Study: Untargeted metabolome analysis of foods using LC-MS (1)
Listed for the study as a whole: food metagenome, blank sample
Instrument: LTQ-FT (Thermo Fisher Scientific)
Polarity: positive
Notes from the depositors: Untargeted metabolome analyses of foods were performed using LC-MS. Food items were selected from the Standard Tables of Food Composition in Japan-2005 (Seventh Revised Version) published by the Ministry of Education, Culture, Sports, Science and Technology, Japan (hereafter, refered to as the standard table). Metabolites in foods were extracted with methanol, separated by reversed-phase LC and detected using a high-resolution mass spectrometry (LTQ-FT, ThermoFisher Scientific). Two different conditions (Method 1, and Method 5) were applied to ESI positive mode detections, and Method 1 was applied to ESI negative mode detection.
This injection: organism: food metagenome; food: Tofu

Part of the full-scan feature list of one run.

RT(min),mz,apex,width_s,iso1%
47.14,611.603,3.2e4,16,-
47.14,1292.406,3.2e4,14,199
47.14,481.133,3.2e4,19,-
47.14,517.344,3.1e4,19,-
47.14,840.141,3.0e4,14,-
47.14,561.632,2.9e4,14,-
47.14,519.209,2.9e4,26,96
47.14,945.163,2.9e4,14,-
47.14,518.461,2.8e4,17,101
47.14,518.835,2.7e4,19,-
47.14,517.964,2.7e4,17,-
47.14,480.704,2.4e4,14,-
47.14,269.799,2.3e4,19,-
47.14,483.718,2.3e4,19,-
47.14,479.850,2.2e4,17,-
47.14,953.718,2.2e4,14,-
47.14,1121.212,2.2e4,21,-
47.17,613.834,8.8e4,9,-
47.17,802.361,8.2e4,14,-
47.17,775.970,8.0e4,14,90
47.17,1116.996,7.9e4,10,-
47.17,968.677,6.9e4,9,-
47.17,775.771,6.6e4,14,-
47.17,1120.608,6.3e4,17,-
47.17,897.575,5.4e4,16,-
47.17,1124.107,5.4e4,17,-
47.17,1122.355,5.4e4,15,-
47.17,1078.210,5.2e4,16,-
47.17,552.452,5.1e4,10,-
47.17,1125.864,4.7e4,15,-
47.17,786.929,4.5e4,14,-
47.17,1117.497,4.3e4,10,-
47.17,424.971,4.1e4,10,-
47.17,893.393,4.0e4,12,-
47.17,969.205,3.9e4,12,94
47.17,424.963,3.8e4,12,-
47.17,394.609,3.6e4,10,-
47.17,1116.496,3.4e4,14,-
47.17,460.376,3.4e4,12,-
47.17,502.228,3.3e4,12,-
47.17,983.658,3.0e4,16,-
47.17,671.962,3.0e4,19,-
47.17,966.114,2.9e4,19,-
47.17,845.072,2.8e4,17,-
47.17,969.773,2.8e4,14,-
47.17,955.122,2.7e4,10,134
47.17,898.174,2.7e4,14,-
47.17,750.983,2.7e4,14,-
47.17,751.767,2.6e4,19,-
47.17,969.748,2.5e4,12,-
47.17,359.733,2.5e4,17,-
47.17,460.384,2.4e4,9,-
47.17,1042.223,2.3e4,16,-
47.17,969.523,2.3e4,10,76
47.20,1001.450,9.1e4,12,-
47.20,968.930,7.9e4,12,-
47.20,801.360,6.8e4,18,-
47.20,1127.628,5.5e4,19,-
47.20,789.211,5.3e4,10,-
47.20,897.976,4.6e4,14,-
47.20,1077.961,3.8e4,17,91
47.20,1041.472,3.5e4,12,95
47.20,647.274,3.5e4,14,-
47.20,1129.396,2.4e4,19,-
47.20,783.533,2.4e4,17,-
47.20,862.770,2.3e4,11,-
47.23,1135.249,4.5e4,14,-
47.23,982.655,2.3e4,12,-
47.23,764.508,2.2e4,19,-
47.25,862.969,3.6e4,7,-
47.25,1078.714,2.2e4,14,-
47.28,690.578,5.5e4,11,-
47.28,862.569,2.5e4,11,-
47.28,786.325,2.2e4,9,-
47.31,435.130,8.5e4,14,24
47.44,459.130,5.2e4,20,22
47.47,621.147,6.8e4,13,21
47.50,505.135,5.6e4,17,27
47.50,415.088,4.8e4,21,18
47.50,433.098,3.3e4,27,-
47.53,1353.639,6.3e4,14,67
47.53,943.531,4.4e4,14,53
47.56,1121.580,2.9e4,16,56
47.59,1019.707,3.3e4,10,-
47.59,667.225,3.1e4,14,32
47.59,816.166,2.8e4,12,-
47.59,1033.528,2.3e4,12,63
47.59,772.536,2.3e4,18,-
47.63,815.965,3.4e4,14,-
47.63,684.251,3.4e4,16,29
47.63,815.765,2.3e4,16,35
47.66,457.207,2.8e4,16,20
47.66,659.235,2.7e4,18,30
47.66,772.736,2.6e4,14,-
47.66,965.671,2.5e4,18,-
47.70,1000.370,2.2e4,14,55
47.73,813.465,9.8e4,16,38
47.73,766.424,2.5e4,10,-
47.73,1107.497,2.1e4,14,55
47.77,533.130,7.4e4,16,24
47.77,597.286,4.7e4,12,58
47.80,1311.627,2.5e4,16,71
47.87,1179.584,2.5e4,14,57
47.90,433.113,5.9e4,23,20
47.90,975.931,3.5e4,13,82
47.90,976.183,3.3e4,15,31
47.90,820.375,2.3e4,12,45
47.93,1283.634,7.3e4,15,64
47.93,525.198,3.1e4,15,32
47.93,944.145,2.6e4,15,186
47.96,435.129,9.3e4,17,23
47.96,997.894,4.6e4,15,14
47.96,798.726,3.5e4,15,-
47.96,920.388,3.3e4,7,-
47.96,973.418,2.7e4,11,-
47.96,798.697,2.5e4,13,-
47.99,998.396,2.5e4,15,-
47.99,273.076,2.5e4,17,-
48.02,685.319,6.5e4,15,77
48.02,920.589,2.3e4,11,-
48.05,591.136,9.9e4,17,26
48.05,555.208,3.9e4,13,26
48.05,627.177,3.5e4,19,18
48.05,572.235,3.4e4,13,29
48.05,387.165,2.9e4,17,-
48.05,920.189,2.7e4,13,-
48.05,690.554,2.4e4,23,-
48.05,920.391,2.4e4,8,-
48.05,597.147,2.2e4,12,38
48.08,589.193,4.1e4,19,29
48.08,950.670,2.6e4,15,100
48.08,613.828,2.4e4,23,-
48.11,950.920,2.7e4,17,70
48.21,1311.627,4.5e4,23,73
48.25,656.315,4.6e4,16,78
48.28,1077.552,5.1e4,14,66
48.28,915.498,3.2e4,18,43
48.31,975.519,1.0e5,23,47
48.31,959.524,3.8e4,16,49
48.34,1133.542,6.2e4,12,57
48.34,596.162,5.3e4,19,27
48.34,1193.567,3.5e4,14,58
48.38,535.109,9.3e4,15,25
48.38,607.203,8.0e4,15,27
48.38,624.230,2.4e4,21,33
48.44,567.135,2.9e4,29,23
48.44,808.395,2.7e4,9,77
48.44,991.514,2.4e4,18,52
48.50,1018.381,7.4e4,13,44
48.50,883.397,2.9e4,12,34
48.50,445.205,2.9e4,16,21
48.50,690.524,2.5e4,6,-
48.53,423.223,7.3e4,14,20
48.53,867.422,5.9e4,12,42
48.53,555.265,5.5e4,12,26
48.53,454.265,5.0e4,14,23
48.53,295.102,4.8e4,12,14
48.53,482.260,4.4e4,12,15
48.53,468.281,4.2e4,14,26
48.53,661.290,3.9e4,12,54
48.53,461.179,3.3e4,16,17
48.53,450.183,2.8e4,14,47
48.53,589.198,2.8e4,10,-
48.57,1078.402,5.1e4,16,53
48.60,457.207,5.8e4,18,22
48.60,476.134,5.0e4,12,-
48.60,898.373,4.6e4,14,49
48.60,1036.567,2.8e4,12,120
48.64,917.252,6.2e4,12,50
48.64,613.832,2.5e4,21,-
48.67,1119.563,5.0e4,15,65
48.67,1075.572,2.4e4,17,64
48.67,1100.081,2.3e4,15,-
48.71,1099.579,5.1e4,15,-
48.71,1099.329,4.4e4,13,92
48.71,943.529,3.3e4,15,46
48.71,541.192,2.4e4,15,22
48.85,596.162,6.3e4,17,34
48.85,561.124,6.0e4,17,22
48.85,968.918,2.3e4,17,-
48.88,969.419,6.0e4,15,63
48.88,969.168,4.7e4,15,105
48.92,1339.623,7.0e4,15,66
48.92,959.524,6.0e4,20,44
48.92,993.444,3.2e4,15,-
48.92,993.194,2.3e4,17,134
48.96,1312.126,4.4e4,10,43
48.96,656.294,2.8e4,14,53
48.96,1311.535,2.7e4,14,79
48.96,337.113,2.2e4,14,-
48.99,450.219,6.1e4,14,13
49.03,621.146,4.3e4,16,28
49.06,657.167,3.4e4,18,36
49.09,511.204,6.6e4,10,27
49.12,665.281,2.3e4,14,50
49.15,626.173,6.2e4,20,-
49.18,667.299,4.5e4,14,33
49.18,1157.269,3.2e4,18,62
49.22,1223.578,6.7e4,10,59
49.22,1369.637,4.5e4,29,65
